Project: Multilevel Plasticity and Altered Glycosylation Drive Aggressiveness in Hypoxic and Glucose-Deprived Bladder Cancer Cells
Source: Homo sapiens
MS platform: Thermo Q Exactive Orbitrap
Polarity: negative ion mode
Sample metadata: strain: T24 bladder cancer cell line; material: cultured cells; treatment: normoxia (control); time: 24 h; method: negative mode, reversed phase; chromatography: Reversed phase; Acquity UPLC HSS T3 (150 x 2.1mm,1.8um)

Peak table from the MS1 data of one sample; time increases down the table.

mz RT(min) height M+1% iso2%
190.9130 2.48 1.0e5 - -
299.8363 2.48 6.3e4 - -
178.9636 2.51 3.0e5 - -
187.8460 2.51 1.7e5 - -
214.8620 2.51 1.5e5 - -
189.8430 2.51 1.1e5 - -
156.9389 2.51 1.0e5 - -
254.1017 2.53 6.4e5 - -
332.0450 2.53 6.1e5 - -
292.0993 2.53 4.6e5 - -
320.0942 2.53 4.3e5 - -
178.9696 2.53 1.3e5 - -
230.9645 2.53 1.2e5 - -
178.9712 2.53 1.0e5 - -
187.8515 2.53 9.8e4 - -
207.9763 2.53 9.6e4 - -
247.1193 2.53 9.6e4 - -
228.9401 2.53 7.6e4 - -
214.8694 2.53 7.6e4 - -
150.9754 2.53 6.3e4 - -
187.8767 2.55 1.4e5 - -
150.9927 2.55 1.2e5 - -
228.9791 2.55 7.2e4 - -
178.9901 2.57 3.0e5 - -
174.9685 2.57 2.0e5 - -
84.9896 2.57 1.5e5 - -
214.8977 2.57 1.5e5 - -
190.9431 2.57 1.2e5 - -
329.2095 2.57 1.2e5 - -
146.9480 2.57 1.1e5 - -
152.9039 2.57 9.7e4 - -
215.0929 2.57 9.4e4 - -
159.9816 2.57 6.9e4 - -
354.9771 2.59 4.1e5 - -
339.0050 2.59 2.7e5 - -
343.0263 2.59 2.5e5 - -
315.0315 2.59 1.7e5 - -
277.0339 2.59 1.4e5 - -
218.9315 2.59 8.2e4 - -
252.9975 2.59 7.4e4 - -
199.8944 2.59 6.8e4 - -
361.9387 2.62 1.7e5 - -
213.9641 2.62 9.0e4 - -
202.0091 2.62 6.5e4 - -
240.8303 2.62 6.4e4 - -
185.0819 2.64 2.2e5 - -
122.9872 2.64 1.9e5 - -
205.1083 2.64 9.4e4 - -
216.8853 2.64 7.8e4 - -
320.9029 2.64 7.1e4 - -
187.8684 2.64 6.1e4 - -
341.8478 2.64 5.7e4 - -
258.9168 2.66 4.1e5 - -
253.0760 2.66 2.4e5 - -
230.9967 2.68 9.5e4 - -
115.0756 2.68 8.1e4 - -
305.9107 2.68 5.7e4 - -
210.9499 2.70 5.8e5 - -
273.0078 2.70 2.6e5 - -
257.0352 2.70 2.0e5 - -
199.0976 2.70 1.1e5 - -
279.8624 2.70 1.1e5 - -
150.9204 2.70 7.4e4 - -
324.8652 2.70 7.3e4 - -
187.9293 2.70 6.8e4 - -
441.1896 2.72 6.1e5 - -
214.8911 2.72 1.1e5 - -
111.0079 2.72 1.1e5 - -
220.8966 2.72 6.0e4 - -
224.9512 2.72 5.6e4 - -
343.2250 2.75 4.1e5 - -
179.0346 2.75 1.5e5 - -
167.0381 2.75 9.4e4 - -
175.9513 2.75 6.9e4 - -
175.0174 2.75 6.2e4 - -
310.9034 2.75 5.4e4 - -
217.1084 2.77 2.3e5 - -
259.0283 2.77 1.7e5 - -
211.0978 2.79 2.1e5 - -
168.0299 2.79 1.2e5 - -
178.9850 2.79 9.0e4 - -
148.9424 2.79 7.1e4 - -
288.9282 2.79 5.8e4 - -
278.9032 2.81 3.1e5 - -
240.8795 2.81 2.9e5 - -
135.0445 2.81 1.7e5 - -
144.9088 2.81 8.5e4 - -
356.8935 2.81 7.2e4 - -
217.8781 2.81 6.9e4 - -
369.8734 2.81 6.6e4 - -
242.8764 2.83 1.2e5 - -
100.9525 2.83 9.8e4 - -
217.0986 2.83 8.5e4 - -
98.9549 2.83 6.4e4 - -
261.1353 2.86 2.8e5 - -
178.9854 2.86 1.0e5 - -
270.9920 2.86 9.6e4 - -
174.8944 2.86 7.0e4 - -
243.9183 2.86 6.0e4 - -
214.7964 2.86 5.2e4 - -
245.9510 2.88 1.7e5 - -
242.9170 2.88 1.1e5 - -
149.0239 2.88 8.1e4 - -
202.0091 2.88 7.1e4 - -
127.0757 2.90 2.4e5 - -
315.1761 2.90 2.3e5 - -
371.0607 2.90 1.6e5 - -
231.8717 2.90 6.1e4 - -
460.1777 2.94 1.2e5 - -
201.1132 2.94 7.9e4 - -
168.9891 2.94 6.9e4 - -
222.8997 2.94 6.6e4 - -
290.8044 2.97 7.4e4 - -
274.8915 2.97 5.7e4 - -
145.0864 2.99 2.8e5 - -
309.8683 2.99 7.4e4 - -
129.0186 2.99 7.3e4 - -
186.1134 3.01 3.9e5 - -
178.9855 3.01 1.1e5 - -
174.9679 3.01 9.8e4 - -
329.8457 3.01 9.3e4 - -
163.0397 3.01 7.2e4 - -
118.0039 3.01 7.1e4 - -
267.9222 3.03 1.3e5 - -
178.9901 3.03 1.2e5 - -
174.9426 3.03 9.3e4 - -
303.0183 3.03 8.7e4 - -
268.8748 3.03 7.9e4 - -
283.8762 3.03 7.2e4 - -
177.9662 3.03 6.5e4 - -
376.8523 3.03 6.3e4 - -
175.0974 3.05 1.0e5 - -
146.0242 3.05 8.3e4 - -
187.8465 3.05 7.5e4 - -
384.8482 3.05 7.1e4 - -
232.9151 3.08 9.9e4 - -
270.9130 3.08 6.3e4 - -
80.9738 3.08 6.2e4 - -
182.9052 3.08 6.2e4 - -
258.1355 3.10 2.4e5 - -
189.1131 3.10 2.4e5 - -
236.9689 3.10 1.4e5 - -
378.8464 3.10 9.6e4 - -
199.0976 3.10 8.4e4 - -
324.7921 3.10 6.6e4 - -
362.8757 3.10 6.5e4 - -
240.8303 3.12 7.3e4 - -
154.0868 3.14 3.6e5 - -
296.8313 3.14 6.8e4 - -
228.0251 3.16 5.8e5 - -
271.0510 3.16 4.1e5 - -
209.0796 3.16 3.1e5 - -
125.0964 3.16 2.1e5 - -
281.0109 3.18 4.1e5 - -
253.0157 3.18 1.4e5 - -
201.8480 3.18 7.8e4 - -
202.0090 3.18 7.0e4 - -
358.9737 3.18 6.5e4 - -
344.2091 3.21 2.2e5 - -
174.9683 3.21 1.5e5 - -
183.1025 3.21 1.4e5 - -
193.0505 3.21 1.2e5 - -
253.0760 3.21 1.1e5 - -
268.9195 3.21 1.1e5 - -
224.9512 3.21 6.7e4 - -
311.8595 3.21 6.5e4 - -
187.8688 3.21 5.4e4 - -
229.9644 3.23 1.1e5 - -
165.9395 3.23 8.9e4 - -
346.0570 3.23 8.1e4 - -
190.9354 3.23 7.9e4 - -
324.8800 3.23 7.4e4 - -
129.9906 3.23 6.9e4 - -
173.1181 3.25 5.1e5 - -
242.0409 3.25 2.8e5 - -
326.9046 3.25 7.3e4 - -
297.9318 3.25 7.3e4 - -
311.8712 3.25 6.9e4 - -
328.8369 3.25 6.5e4 - -
252.9466 3.27 5.9e5 - -
217.8781 3.27 1.0e5 - -
182.9546 3.29 6.3e5 - -
231.9321 3.29 2.7e5 - -
210.9623 3.29 2.5e5 - -
229.9595 3.29 2.4e5 - -
178.9633 3.29 1.5e5 - -
396.8390 3.29 1.3e5 - -
214.8912 3.29 1.1e5 - -
152.9865 3.29 1.0e5 - -
368.8444 3.29 1.0e5 - -
187.8455 3.29 9.7e4 - -
174.9632 3.29 9.6e4 - -
214.8607 3.29 9.5e4 - -
189.8703 3.29 9.0e4 - -
310.9029 3.29 7.4e4 - -
320.9029 3.29 7.3e4 - -
424.7844 3.29 6.3e4 - -
412.8392 3.29 6.2e4 - -
155.1073 3.31 1.8e5 - -
178.9693 3.31 1.2e5 - -
